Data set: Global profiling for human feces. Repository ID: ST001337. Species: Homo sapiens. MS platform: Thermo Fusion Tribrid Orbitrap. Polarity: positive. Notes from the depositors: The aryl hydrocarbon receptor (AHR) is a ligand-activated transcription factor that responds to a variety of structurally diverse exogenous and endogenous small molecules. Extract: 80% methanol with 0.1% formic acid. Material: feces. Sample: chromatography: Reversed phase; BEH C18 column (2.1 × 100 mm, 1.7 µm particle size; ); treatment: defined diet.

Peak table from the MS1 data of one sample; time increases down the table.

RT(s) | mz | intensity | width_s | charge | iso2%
47 | 195.9941 | 1.5e5 | 3 | - | -
47 | 121.5206 | 1.4e5 | 6 | - | -
47 | 97.5370 | 1.4e5 | 8 | - | -
47 | 107.0010 | 1.4e5 | 6 | - | -
47 | 103.0450 | 1.3e5 | 7 | - | -
47 | 129.5943 | 1.2e5 | 6 | - | -
47 | 91.5370 | 1.1e5 | 7 | - | -
47 | 118.5660 | 1.0e5 | 7 | - | -
47 | 171.0980 | 9.5e4 | 5 | - | -
48 | 147.1129 | 2.1e6 | 5 | - | -
48 | 168.0768 | 7.4e5 | 5 | - | -
48 | 110.0124 | 5.4e5 | 5 | - | -
48 | 119.0141 | 4.7e5 | 7 | - | -
48 | 178.2809 | 4.0e5 | 7 | - | -
48 | 117.9976 | 3.4e5 | 6 | - | -
48 | 95.5213 | 2.7e5 | 7 | - | -
48 | 157.0346 | 2.4e5 | 6 | - | -
48 | 112.5422 | 2.0e5 | 7 | - | -
48 | 195.0139 | 1.9e5 | 7 | - | -
48 | 103.0533 | 1.4e5 | 7 | - | -
48 | 103.5101 | 1.3e5 | 6 | - | -
48 | 77.0207 | 1.1e5 | 7 | - | -
52 | 146.1653 | 2.0e6 | 11 | - | -
53 | 236.9048 | 2.0e6 | 10 | - | -
53 | 124.9228 | 1.8e6 | 4 | - | -
53 | 118.0865 | 1.7e6 | 4 | - | -
53 | 274.8733 | 1.1e6 | 6 | - | -
53 | 198.0527 | 1.1e6 | 6 | - | -
53 | 292.8453 | 1.1e6 | 4 | - | -
53 | 145.1700 | 1.1e6 | 7 | - | -
53 | 84.9115 | 1.1e6 | 12 | - | -
53 | 208.8840 | 1.0e6 | 6 | - | -
53 | 200.0683 | 9.4e5 | 4 | - | -
53 | 336.8438 | 8.0e5 | 4 | - | -
53 | 189.1597 | 7.6e5 | 8 | - | -
53 | 190.9119 | 6.1e5 | 7 | - | -
53 | 129.1388 | 5.3e5 | 13 | - | -
53 | 86.9089 | 4.8e5 | 11 | - | -
53 | 165.9668 | 4.6e5 | 8 | - | -
53 | 304.8923 | 4.5e5 | 4 | - | -
53 | 103.1232 | 3.8e5 | 6 | - | -
53 | 184.1081 | 3.7e5 | 3 | - | -
53 | 404.8274 | 2.7e5 | 8 | - | -
53 | 171.0979 | 2.5e5 | 10 | - | -
53 | 130.0351 | 1.9e5 | 9 | - | -
53 | 324.8622 | 1.5e5 | 9 | - | -
54 | 216.9776 | 1.6e6 | 5 | - | -
54 | 223.9722 | 1.4e6 | 9 | - | -
54 | 261.9281 | 1.3e6 | 5 | - | -
54 | 171.1492 | 1.0e6 | 5 | - | -
54 | 346.0898 | 8.4e5 | 5 | - | -
54 | 345.8894 | 6.9e5 | 5 | - | -
54 | 214.0588 | 5.7e5 | 5 | - | -
54 | 252.0147 | 4.9e5 | 6 | - | -
54 | 124.0389 | 4.8e5 | 5 | - | -
54 | 542.7316 | 4.7e5 | 7 | - | -
54 | 458.7701 | 4.2e5 | 8 | - | -
54 | 163.0478 | 3.7e5 | 5 | - | -
54 | 245.9541 | 3.7e5 | 6 | - | -
54 | 488.7892 | 3.3e5 | 8 | - | -
54 | 219.0265 | 3.3e5 | 10 | - | -
54 | 291.9470 | 3.3e5 | 9 | - | -
54 | 186.0527 | 3.0e5 | 9 | - | -
54 | 218.9758 | 2.5e5 | 5 | - | -
54 | 207.9982 | 2.5e5 | 7 | - | -
54 | 135.0321 | 2.5e5 | 8 | - | -
54 | 136.0970 | 2.4e5 | 3 | - | -
54 | 158.0299 | 2.4e5 | 10 | - | -
54 | 244.0582 | 2.3e5 | 10 | - | -
54 | 263.9262 | 2.1e5 | 7 | - | -
54 | 223.0245 | 2.1e5 | 7 | - | -
54 | 209.0407 | 2.0e5 | 5 | - | -
54 | 138.0536 | 2.0e5 | 7 | - | -
54 | 225.0999 | 1.7e5 | 9 | - | -
54 | 252.8824 | 1.3e5 | 9 | - | -
56 | 142.0631 | 2.1e6 | 5 | - | -
56 | 246.1812 | 2.0e6 | 5 | - | -
56 | 115.0868 | 1.8e6 | 5 | - | -
56 | 87.0443 | 1.7e6 | 5 | - | -
56 | 95.0606 | 1.4e6 | 5 | - | -
56 | 381.0794 | 1.3e6 | 6 | - | -
56 | 169.0972 | 9.3e5 | 5 | - | -
56 | 260.0530 | 9.3e5 | 5 | - | -
56 | 124.0758 | 9.0e5 | 5 | - | -
56 | 104.0708 | 8.6e5 | 5 | - | -
56 | 186.0761 | 8.4e5 | 6 | - | -
56 | 173.0921 | 7.9e5 | 5 | - | -
56 | 202.1914 | 7.8e5 | 5 | - | -
56 | 293.0633 | 7.2e5 | 10 | - | -
56 | 175.0452 | 6.6e5 | 5 | - | -
56 | 81.0450 | 6.5e5 | 5 | - | -
56 | 134.0813 | 6.5e5 | 5 | - | -
56 | 191.9824 | 6.4e5 | 6 | - | -
56 | 291.0476 | 6.4e5 | 10 | - | -
56 | 159.0766 | 6.0e5 | 5 | - | -
56 | 230.1023 | 5.9e5 | 4 | - | -
56 | 276.1190 | 5.0e5 | 4 | - | -
56 | 133.0990 | 4.9e5 | 5 | - | -
56 | 262.0771 | 4.1e5 | 6 | - | -
56 | 120.1021 | 4.0e5 | 5 | - | -
56 | 219.0350 | 4.0e5 | 5 | - | -
56 | 249.0455 | 3.9e5 | 8 | - | -
56 | 106.0865 | 3.1e5 | 6 | - | -
56 | 200.0768 | 3.0e5 | 8 | - | -
56 | 139.0421 | 3.0e5 | 7 | - | -
56 | 184.0454 | 2.6e5 | 6 | - | -
56 | 321.0582 | 2.4e5 | 6 | - | -
56 | 258.0738 | 2.3e5 | 8 | - | -
56 | 312.9656 | 2.0e5 | 6 | - | -
56 | 269.0543 | 1.9e5 | 7 | - | -
56 | 126.0545 | 1.4e5 | 4 | - | -
56 | 158.0403 | 1.4e5 | 6 | - | -
57 | 156.0422 | 2.0e6 | 8 | - | -
57 | 133.0347 | 2.0e6 | 6 | - | -
57 | 87.5345 | 1.7e6 | 8 | - | -
57 | 140.0684 | 1.4e6 | 8 | - | -
57 | 207.0714 | 1.2e6 | 5 | - | -
57 | 79.5280 | 1.2e6 | 8 | - | -
57 | 115.0242 | 1.2e6 | 7 | - | -
57 | 115.0367 | 1.1e6 | 7 | - | -
57 | 104.5399 | 1.1e6 | 5 | - | -
57 | 105.0383 | 1.1e6 | 5 | - | -
57 | 213.0009 | 9.2e5 | 4 | - | -
57 | 168.1018 | 7.2e5 | 6 | - | -
57 | 86.0290 | 7.1e5 | 5 | - | -
57 | 255.0975 | 6.8e5 | 7 | - | -
57 | 103.0230 | 5.0e5 | 4 | - | -
57 | 85.0137 | 5.0e5 | 8 | - | -
57 | 131.0017 | 4.8e5 | 8 | - | -
57 | 229.0043 | 4.6e5 | 7 | - | -
57 | 138.0402 | 4.4e5 | 7 | - | -
57 | 364.0721 | 4.1e5 | 9 | - | -
57 | 152.0222 | 3.7e5 | 8 | - | -
57 | 335.0738 | 3.1e5 | 9 | - | -
57 | 284.0643 | 3.0e5 | 7 | - | -
57 | 88.5332 | 2.9e5 | 7 | - | -
57 | 143.0190 | 2.5e5 | 8 | - | -
57 | 116.5553 | 2.4e5 | 6 | - | -
57 | 261.0370 | 2.3e5 | 8 | - | -
57 | 189.0159 | 2.1e5 | 6 | - | -
57 | 275.0098 | 1.9e5 | 6 | - | -
57 | 88.0349 | 1.9e5 | 7 | - | -
57 | 195.9961 | 1.7e5 | 8 | - | -
57 | 153.0426 | 1.7e5 | 7 | - | -
57 | 256.0581 | 1.7e5 | 7 | - | -
57 | 393.0877 | 1.3e5 | 6 | - | -
57 | 183.0894 | 9.6e4 | 7 | - | -
58 | 112.8959 | 1.8e6 | 6 | - | -
58 | 193.9980 | 1.5e6 | 9 | - | -
58 | 212.8518 | 1.4e6 | 8 | - | -
58 | 168.0422 | 9.4e5 | 7 | - | -
58 | 240.1230 | 9.1e5 | 7 | - | -
58 | 174.8960 | 7.6e5 | 9 | - | -
58 | 79.0296 | 7.5e5 | 8 | - | -
58 | 198.9853 | 6.8e5 | 8 | - | -
58 | 124.0396 | 5.8e5 | 8 | - | -
58 | 114.8929 | 5.8e5 | 10 | - | -
58 | 184.0559 | 5.2e5 | 5 | - | -
58 | 165.1021 | 3.7e5 | 14 | - | -
58 | 214.8500 | 3.7e5 | 6 | - | -
58 | 166.0839 | 3.5e5 | 5 | - | -
58 | 79.0308 | 3.5e5 | 7 | - | -
58 | 126.0401 | 3.2e5 | 6 | - | -
58 | 227.0792 | 3.0e5 | 5 | - | -
58 | 294.0375 | 2.9e5 | 6 | - | -
58 | 232.1030 | 2.8e5 | 6 | - | -
58 | 114.8940 | 2.6e5 | 9 | - | -
58 | 253.9911 | 2.4e5 | 9 | - | -
58 | 326.8320 | 2.2e5 | 6 | - | -
58 | 152.0684 | 2.1e5 | 9 | - | -
58 | 196.8778 | 2.0e5 | 9 | - | -
58 | 242.8708 | 2.0e5 | 9 | - | -
58 | 280.8184 | 1.9e5 | 10 | - | -
58 | 203.0316 | 1.8e5 | 9 | - | -
58 | 247.0149 | 1.8e5 | 5 | - | -
58 | 122.0578 | 1.4e5 | 9 | - | -
58 | 293.9450 | 1.1e5 | 6 | - | -
59 | 238.9026 | 4.8e5 | 5 | - | -
59 | 200.9730 | 4.6e5 | 7 | - | -
59 | 350.8850 | 2.7e5 | 9 | - | -
59 | 237.9055 | 2.3e5 | 9 | - | -
59 | 244.9819 | 1.9e5 | 7 | - | -
59 | 168.0506 | 1.9e5 | 8 | - | -
61 | 125.9864 | 2.0e6 | 5 | - | -
61 | 100.0246 | 1.8e6 | 7 | 1 | 15
61 | 198.0891 | 1.7e6 | 5 | - | -
61 | 223.9890 | 1.6e6 | 5 | 1 | 27
61 | 82.5373 | 1.3e6 | 6 | - | -
61 | 75.0100 | 1.2e6 | 9 | - | -
61 | 83.0148 | 1.0e6 | 8 | - | -
61 | 186.0611 | 9.2e5 | 8 | - | -
61 | 86.5180 | 8.8e5 | 12 | - | -
61 | 123.0405 | 8.1e5 | 7 | - | -
61 | 184.0731 | 7.6e5 | 6 | - | -
61 | 161.1302 | 7.6e5 | 15 | - | -
61 | 86.9929 | 6.7e5 | 10 | - | -
61 | 129.0202 | 6.1e5 | 6 | - | -
61 | 198.9400 | 5.0e5 | 5 | - | -
61 | 216.0353 | 4.4e5 | 9 | - | -
61 | 259.0578 | 3.1e5 | 10 | - | -
61 | 241.9995 | 2.5e5 | 5 | - | -
61 | 95.5232 | 2.5e5 | 6 | - | -
61 | 124.0245 | 2.4e5 | 10 | - | -
61 | 307.9783 | 2.0e5 | 7 | - | -
61 | 525.1215 | 2.0e5 | 4 | - | -
61 | 83.5361 | 1.6e5 | 10 | - | -
61 | 142.0351 | 1.3e5 | 9 | - | -
62 | 275.0527 | 8.8e5 | 4 | - | -
62 | 205.9980 | 7.0e5 | 3 | - | -
62 | 317.0632 | 4.7e5 | 6 | - | -
62 | 245.0421 | 4.3e5 | 6 | - | -
62 | 205.0472 | 4.2e5 | 4 | - | -
62 | 79.0182 | 3.3e5 | 6 | - | -
62 | 202.0476 | 3.0e5 | 10 | - | -
62 | 347.0738 | 2.7e5 | 4 | - | -
63 | 188.1757 | 2.1e6 | 5 | - | -
63 | 136.0619 | 1.7e6 | 10 | - | -
63 | 81.0450 | 8.5e5 | 5 | - | -
63 | 242.0424 | 7.3e5 | 5 | - | -
63 | 173.0920 | 6.0e5 | 7 | - | -
63 | 178.2798 | 6.0e5 | 13 | - | -
63 | 267.1273 | 5.5e5 | 6 | - | -
63 | 112.0506 | 5.1e5 | 6 | - | -
63 | 291.2277 | 4.3e5 | 6 | - | -
63 | 139.0980 | 3.2e5 | 5 | - | -
63 | 345.0580 | 3.2e5 | 6 | - | -
63 | 151.0978 | 3.0e5 | 9 | - | -
63 | 305.0632 | 2.6e5 | 8 | - | -
63 | 124.0870 | 2.5e5 | 8 | - | -
64 | 176.0916 | 2.0e6 | 4 | 1 | -
64 | 246.1810 | 2.0e6 | 6 | - | -
64 | 171.0763 | 1.5e6 | 6 | - | -
64 | 142.0629 | 1.4e6 | 5 | - | -
64 | 161.0919 | 1.4e6 | 6 | - | -
64 | 131.1180 | 1.3e6 | 13 | - | -
64 | 115.0867 | 1.3e6 | 7 | - | -
64 | 95.0605 | 1.1e6 | 7 | - | -
64 | 216.0865 | 1.0e6 | 8 | - | -
64 | 276.1188 | 1.0e6 | 7 | - | -
64 | 159.0765 | 9.6e5 | 5 | - | -
64 | 176.1029 | 8.2e5 | 6 | - | -
64 | 168.0767 | 7.8e5 | 21 | - | -
64 | 247.1287 | 7.7e5 | 8 | - | -
64 | 152.0566 | 6.9e5 | 4 | - | -
64 | 104.0708 | 6.9e5 | 25 | - | -
64 | 134.0812 | 6.8e5 | 10 | - | -
64 | 217.1181 | 6.0e5 | 8 | - | -
64 | 167.0928 | 5.5e5 | 7 | - | -
64 | 143.0815 | 4.4e5 | 9 | - | -
64 | 171.0946 | 3.5e5 | 8 | - | -
64 | 222.1334 | 3.4e5 | 9 | - | -
64 | 160.1404 | 3.2e5 | 8 | - | -
64 | 120.0656 | 2.5e5 | 17 | - | -
64 | 254.1133 | 1.8e5 | 5 | - | -
64 | 97.0398 | 1.7e5 | 10 | - | -
65 | 160.0969 | 2.0e6 | 17 | - | -
65 | 148.0968 | 1.9e6 | 8 | - | -
65 | 204.0864 | 1.7e6 | 6 | - | -
65 | 154.0974 | 1.1e6 | 6 | - | -
65 | 88.0759 | 9.3e5 | 13 | - | -
65 | 202.0820 | 9.0e5 | 9 | - | -
65 | 157.0972 | 7.3e5 | 10 | - | -
65 | 113.0711 | 6.9e5 | 17 | - | -
65 | 208.6523 | 6.3e5 | 5 | - | -
65 | 90.0915 | 5.6e5 | 13 | - | -
65 | 97.0762 | 5.1e5 | 17 | - | -
65 | 127.0867 | 3.5e5 | 25 | - | -
65 | 201.0869 | 3.1e5 | 13 | - | -
65 | 308.1337 | 3.1e5 | 5 | - | -
65 | 219.0972 | 3.0e5 | 5 | - | -
65 | 272.1714 | 2.8e5 | 9 | - | -
65 | 129.0660 | 2.6e5 | 46 | - | -
65 | 157.0606 | 2.2e5 | 5 | - | -
65 | 327.1659 | 1.4e5 | 8 | - | -
66 | 111.0555 | 1.6e6 | 15 | - | -
66 | 90.0552 | 6.8e5 | 85 | - | -
66 | 273.1078 | 6.0e5 | 6 | - | -
66 | 83.0606 | 4.8e5 | 18 | - | -
66 | 231.0974 | 3.1e5 | 8 | - | -
66 | 141.0737 | 2.2e5 | 5 | - | -
66 | 184.1191 | 2.1e5 | 8 | - | -
66 | 182.0446 | 2.0e5 | 7 | - | -
67 | 217.1287 | 6.7e5 | 7 | - | -
67 | 82.0654 | 5.9e5 | 38 | - | -
67 | 178.1074 | 2.9e5 | 17 | - | -
67 | 160.0604 | 2.2e5 | 6 | - | -
67 | 100.0395 | 1.9e5 | 8 | - | -
69 | 98.9844 | 1.4e6 | 10 | - | -
69 | 156.0656 | 1.2e6 | 8 | - | -
69 | 222.0872 | 7.4e5 | 4 | - | -
69 | 140.0819 | 6.2e5 | 20 | - | -
69 | 131.0533 | 5.9e5 | 17 | - | -
69 | 206.1022 | 5.2e5 | 16 | - | -
69 | 442.1917 | 5.1e5 | 11 | - | -
69 | 160.1394 | 3.9e5 | 8 | - | -
69 | 164.0918 | 3.4e5 | 14 | - | -
69 | 175.0601 | 2.6e5 | 8 | - | -
69 | 203.1137 | 2.0e5 | 13 | - | -
70 | 322.1495 | 2.2e6 | 13 | - | -
70 | 141.1023 | 3.3e5 | 9 | - | -
70 | 89.5070 | 1.8e5 | 6 | - | -
71 | 129.1024 | 9.5e5 | 13 | - | -
71 | 236.1030 | 8.3e5 | 12 | - | -
71 | 250.1284 | 8.1e5 | 15 | - | -
71 | 148.0427 | 4.6e5 | 9 | - | -
71 | 151.0755 | 1.8e5 | 4 | - | -
72 | 170.0812 | 1.9e6 | 14 | - | -
72 | 162.0761 | 1.1e6 | 17 | - | -
72 | 79.0215 | 9.7e5 | 12 | - | -
72 | 123.0919 | 8.5e5 | 5 | - | -
72 | 183.1129 | 6.3e5 | 11 | - | -
73 | 216.2070 | 1.5e6 | 6 | - | -
73 | 300.1442 | 1.3e6 | 6 | - | -
73 | 149.1074 | 1.3e6 | 6 | - | -
73 | 366.1758 | 1.2e6 | 9 | - | -
73 | 196.1080 | 7.7e5 | 3 | - | -
73 | 108.0446 | 5.0e5 | 77 | - | -
73 | 203.1026 | 4.9e5 | 5 | - | -
73 | 109.0763 | 4.8e5 | 22 | - | -
73 | 131.0704 | 4.5e5 | 30 | - | -
73 | 122.0603 | 4.3e5 | 35 | - | -
73 | 112.0871 | 3.0e5 | 13 | - | -
74 | 98.0966 | 1.7e6 | 8 | - | -
74 | 156.1020 | 1.5e6 | 24 | - | -
74 | 223.1077 | 1.2e6 | 6 | - | -
74 | 167.0816 | 1.1e6 | 11 | - | -
74 | 173.1285 | 1.0e6 | 6 | - | -
74 | 116.1071 | 8.1e5 | 6 | - | -
74 | 102.0915 | 6.9e5 | 25 | - | -
74 | 157.0721 | 5.6e5 | 8 | - | -
74 | 138.0663 | 4.3e5 | 9 | - | -
74 | 179.1179 | 4.0e5 | 12 | - | -
74 | 241.1295 | 3.6e5 | 21 | - | -
74 | 88.0395 | 2.8e5 | 21 | - | -
74 | 99.0919 | 2.5e5 | 13 | - | -
74 | 110.0714 | 2.0e5 | 19 | - | -
75 | 284.1240 | 2.2e6 | 4 | - | -
75 | 171.1129 | 2.2e6 | 9 | - | -
75 | 290.1597 | 2.2e6 | 5 | - | -
75 | 202.1437 | 2.2e6 | 5 | - | -
75 | 306.1546 | 2.2e6 | 11 | - | -
75 | 198.1124 | 2.1e6 | 6 | - | -
75 | 258.0972 | 2.1e6 | 5 | - | -
75 | 331.2340 | 2.1e6 | 4 | - | -
75 | 237.1233 | 2.1e6 | 5 | - | -
75 | 256.1291 | 2.1e6 | 5 | - | -
75 | 218.1387 | 2.1e6 | 10 | - | -
75 | 202.1185 | 2.0e6 | 9 | - | -
75 | 304.1390 | 2.0e6 | 5 | - | -
75 | 424.1811 | 1.9e6 | 5 | - | -
75 | 336.1654 | 1.9e6 | 5 | - | -
75 | 243.1339 | 1.9e6 | 5 | - | -
75 | 146.0813 | 1.9e6 | 24 | - | -
75 | 208.0968 | 1.9e6 | 5 | - | -
75 | 334.1496 | 1.9e6 | 5 | - | -
75 | 187.1441 | 1.9e6 | 6 | - | -
75 | 288.1441 | 1.8e6 | 5 | - | -
75 | 187.0828 | 1.8e6 | 9 | - | -
75 | 202.1074 | 1.8e6 | 6 | - | -
75 | 301.1506 | 1.8e6 | 4 | - | -
75 | 112.0395 | 1.8e6 | 5 | - | -
75 | 258.1086 | 1.8e6 | 5 | - | -
75 | 318.1547 | 1.8e6 | 5 | - | -
75 | 304.1502 | 1.8e6 | 5 | - | -
75 | 257.1131 | 1.7e6 | 5 | - | -
75 | 228.0978 | 1.7e6 | 7 | - | -
75 | 288.1077 | 1.7e6 | 5 | - | -
75 | 211.1077 | 1.7e6 | 5 | - | -
75 | 274.1284 | 1.6e6 | 5 | - | -
75 | 261.1444 | 1.6e6 | 5 | - | -
75 | 248.1128 | 1.6e6 | 5 | - | -
75 | 181.0972 | 1.6e6 | 5 | - | -
75 | 225.1234 | 1.6e6 | 8 | - | -
75 | 231.1339 | 1.6e6 | 5 | - | -
75 | 197.0921 | 1.6e6 | 10 | - | -
75 | 271.1288 | 1.6e6 | 5 | - | -
75 | 285.1444 | 1.6e6 | 6 | - | -
75 | 81.0338 | 1.6e6 | 22 | - | -
75 | 126.0915 | 1.6e6 | 21 | - | -
75 | 214.1438 | 1.6e6 | 4 | - | -
75 | 269.1495 | 1.5e6 | 7 | - | -
75 | 259.1288 | 1.5e6 | 5 | - | -
75 | 203.0914 | 1.5e6 | 5 | - | -
75 | 284.1127 | 1.5e6 | 5 | - | -
75 | 140.0344 | 1.5e6 | 8 | - | -
75 | 328.1389 | 1.5e6 | 6 | - | -
75 | 154.0500 | 1.5e6 | 7 | - | -
75 | 156.0769 | 1.5e6 | 5 | - | -
75 | 275.1237 | 1.4e6 | 5 | - | -
75 | 360.1653 | 1.4e6 | 7 | - | -
75 | 347.2287 | 1.4e6 | 5 | - | -
75 | 138.0551 | 1.4e6 | 9 | - | -
75 | 362.1556 | 1.4e6 | 8 | - | -
75 | 255.0975 | 1.4e6 | 9 | - | -
75 | 95.0858 | 1.3e6 | 6 | - | -
75 | 201.1233 | 1.3e6 | 6 | - | -
75 | 197.1284 | 1.3e6 | 5 | - | -
75 | 251.1026 | 1.3e6 | 4 | - | -
75 | 215.1390 | 1.3e6 | 6 | - | -
75 | 167.1179 | 1.3e6 | 7 | - | -
